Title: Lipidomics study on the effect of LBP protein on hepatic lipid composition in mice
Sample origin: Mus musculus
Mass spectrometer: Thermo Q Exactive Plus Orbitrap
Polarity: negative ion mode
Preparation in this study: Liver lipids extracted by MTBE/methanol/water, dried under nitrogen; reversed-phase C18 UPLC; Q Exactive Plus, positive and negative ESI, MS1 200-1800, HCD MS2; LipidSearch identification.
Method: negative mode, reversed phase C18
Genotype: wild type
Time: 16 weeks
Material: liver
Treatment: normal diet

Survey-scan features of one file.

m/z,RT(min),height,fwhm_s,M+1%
453.9225,17.32,4.6e4,12,-
285.7731,17.34,6.6e4,12,-
225.9582,17.34,6.0e4,154,-
214.1432,17.34,5.6e4,204,-
527.3554,17.34,5.5e4,107,-
275.8778,17.34,5.4e4,137,-
303.9112,17.34,4.3e4,91,-
270.7985,17.34,4.3e4,14,-
262.1359,17.34,4.1e4,93,-
283.2258,17.34,4.1e4,26,-
231.8693,17.36,5.9e4,117,-
271.1169,17.36,5.8e4,287,-
562.1457,17.36,5.1e4,81,-
297.1686,17.36,4.5e4,204,-
284.1929,17.36,3.8e4,88,-
366.8722,17.39,6.3e4,64,-
491.3561,17.41,8.7e4,177,-
331.1741,17.41,4.3e4,62,-
1001.6118,17.41,4.3e4,20,66
269.1377,17.41,4.3e4,151,-
424.8309,17.41,3.8e4,46,-
1092.2987,17.45,3.9e4,50,-
456.8105,17.48,5.5e4,22,-
303.1428,17.48,4.6e4,174,-
490.8206,17.48,4.5e4,41,-
433.8337,17.50,4.4e4,150,-
527.8680,17.50,4.1e4,34,-
501.8213,17.50,3.9e4,26,-
214.9525,17.52,5.4e4,8,-
919.7055,17.54,1.4e5,23,81
434.8593,17.54,6.2e4,128,-
249.1476,17.54,4.6e4,23,-
217.9964,17.54,4.2e4,80,-
375.7113,17.56,2.0e5,8,-
377.7080,17.56,1.3e5,10,-
379.7067,17.56,6.8e4,14,-
256.8610,17.56,5.2e4,86,-
358.6980,17.59,1.0e5,49,-
355.7031,17.59,7.0e4,65,-
384.8942,17.61,4.0e4,34,-
264.7648,17.63,2.2e5,208,-
214.9493,17.63,5.3e4,45,-
317.8290,17.66,6.4e4,142,-
579.2378,17.66,4.6e4,48,-
296.2292,17.72,4.2e4,31,-
324.8479,17.72,4.2e4,19,-
234.1562,17.72,3.9e4,20,-
391.8940,17.72,3.8e4,20,-
988.7871,17.75,3.8e4,35,-
523.1947,17.75,3.8e4,15,-
358.8587,17.77,4.0e4,15,-
260.7700,17.79,2.9e5,212,-
315.8311,17.79,8.3e4,72,-
214.9526,17.79,4.8e4,5,-
987.7856,17.81,5.4e4,55,-
215.1634,17.81,4.8e4,189,-
253.1426,17.81,4.4e4,62,-
496.7514,17.81,3.8e4,53,-
827.3854,17.84,4.6e4,87,-
223.0957,17.86,4.6e4,15,-
449.8520,17.90,3.8e4,30,-
253.8076,17.92,5.3e4,65,-
213.1479,17.95,5.4e4,39,-
320.8365,17.97,4.2e4,73,-
1102.8723,17.97,3.9e4,53,-
216.0049,17.99,1.5e5,35,-
203.9391,17.99,6.2e4,188,-
331.1739,18.02,3.9e4,38,-
267.8460,18.06,5.2e4,124,-
257.9372,18.06,4.0e4,129,-
215.0286,18.09,4.5e4,38,-
405.2652,18.09,4.0e4,37,-
271.1534,18.09,3.7e4,33,-
293.2102,18.11,4.9e4,245,-
691.5331,18.11,3.9e4,14,-
299.8729,18.13,4.6e4,161,-
408.8874,18.13,4.2e4,29,-
554.1134,18.15,8.1e4,31,-
214.9922,18.18,5.8e4,27,-
216.0049,18.20,1.4e5,12,-
214.9524,18.20,5.1e4,27,-
552.1167,18.22,9.0e4,82,-
201.9390,18.22,7.8e4,232,-
219.8435,18.24,3.1e5,152,-
1101.8700,18.24,4.6e4,57,-
484.8312,18.24,4.4e4,83,-
422.8336,18.24,4.1e4,43,-
252.7758,18.27,2.7e5,135,-
344.7109,18.27,1.1e5,91,-
391.0916,18.27,6.1e4,11,-
410.8097,18.27,5.1e4,149,-
381.0626,18.27,4.1e4,49,-
404.8937,18.27,4.0e4,59,-
223.8374,18.29,4.7e4,80,-
518.1828,18.29,4.6e4,10,-
564.1432,18.29,4.0e4,49,-
523.1943,18.29,4.0e4,56,-
216.0048,18.31,1.4e5,7,-
349.7523,18.31,5.8e4,67,-
214.9490,18.31,5.4e4,44,-
